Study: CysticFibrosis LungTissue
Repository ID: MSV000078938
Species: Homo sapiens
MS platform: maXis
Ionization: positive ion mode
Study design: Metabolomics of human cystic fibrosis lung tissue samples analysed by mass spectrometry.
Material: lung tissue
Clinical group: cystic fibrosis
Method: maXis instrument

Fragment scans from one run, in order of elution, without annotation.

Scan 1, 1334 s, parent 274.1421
- strong (over 20%): 198.9325 / 216.9412 / 234.9530 / 252.9608 / 274.1458
- weak (up to 20%): 123.0421 / 138.9630 / 152.9532 / 159.0689 / 185.8990 / 214.0695 / 256.1318 / 257.9695 / 262.0749

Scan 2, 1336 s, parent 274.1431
- strong (over 20%): 198.9329 / 216.9414 / 234.9531 / 252.9615 / 257.9671 / 274.1430
- weak (up to 20%): 140.9155 / 172.0786 / 228.1373 / 235.9493 / 239.9380 / 250.9418 / 256.1338 / 269.9162

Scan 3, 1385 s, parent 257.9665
- strong (over 20%): 198.9294 / 216.9391 / 230.9277 / 234.9503 / 252.9605
- weak (up to 20%): 133.9835 / 158.9295 / 194.9088 / 200.9384 / 212.9212 / 214.9204 / 232.9341 / 235.9553 / 248.9425

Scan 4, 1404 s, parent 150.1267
- strong (over 20%): 134.0970 / 135.1048 / 150.1286
- weak (up to 20%): 102.0155 / 110.0114 / 110.9651 / 116.9304 / 119.0765 / 120.0818 / 121.0862 / 130.0117 / 134.9422 / 136.1056 / 141.1671

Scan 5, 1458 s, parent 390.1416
- strong (over 20%): 194.1296 / 199.0233 / 205.0645 / 214.1160 / 217.1205 / 233.0822 / 269.1041 / 276.0684 / 284.0734 / 293.0827 / 300.8971 / 302.1291 / 351.3615 / 364.9058

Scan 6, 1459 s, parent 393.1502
- strong (over 20%): 199.0210 / 217.1207 / 393.1523
- weak (up to 20%): 107.0467 / 149.0960 / 181.0149 / 182.9439 / 200.0199 / 214.0660 / 214.1184 / 218.1254 / 251.0982 / 293.0777 / 354.8910

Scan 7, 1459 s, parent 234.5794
- strong (over 20%): 98.9741 / 205.0673 / 214.0672 / 223.0727
- weak (up to 20%): 110.9744 / 170.9977 / 177.0919 / 179.1073 / 193.1231 / 194.1318 / 198.9266 / 200.9489 / 216.9442 / 221.9239

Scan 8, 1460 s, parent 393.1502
- strong (over 20%): 199.0220 / 217.1209 / 393.1526
- weak (up to 20%): 181.0094 / 200.0258 / 200.9519 / 205.0532 / 218.1314 / 251.0961 / 261.9583 / 336.8804 / 338.8913 / 359.8817 / 360.8729

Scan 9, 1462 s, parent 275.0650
- strong (over 20%): 216.9420 / 223.0770 / 234.9523 / 252.9610 / 257.9698
- weak (up to 20%): 198.9318 / 198.9604 / 232.9243 / 235.9516 / 236.9562 / 251.9308 / 252.9100 / 258.9689 / 269.9211

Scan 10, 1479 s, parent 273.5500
- strong (over 20%): 198.9312 / 216.9427 / 234.9531 / 257.9679
- weak (up to 20%): 158.9231 / 217.9401 / 221.9295 / 224.8884 / 232.9259 / 235.9499 / 239.9575 / 252.9283 / 252.9663 / 260.9127

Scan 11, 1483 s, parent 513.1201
- strong (over 20%): 182.0258 / 398.0769
- weak (up to 20%): 137.0309 / 290.8902 / 370.0768 / 377.8304 / 388.9336 / 398.8413 / 399.0777 / 407.8733 / 412.8634 / 438.8073 / 491.4612 / 492.8118

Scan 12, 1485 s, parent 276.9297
- strong (over 20%): 198.9292 / 216.9420 / 234.9519
- weak (up to 20%): 152.9606 / 180.9146 / 180.9452 / 200.9257 / 213.9244 / 217.9364 / 235.9551 / 236.9536 / 248.9413 / 252.9628 / 257.9708
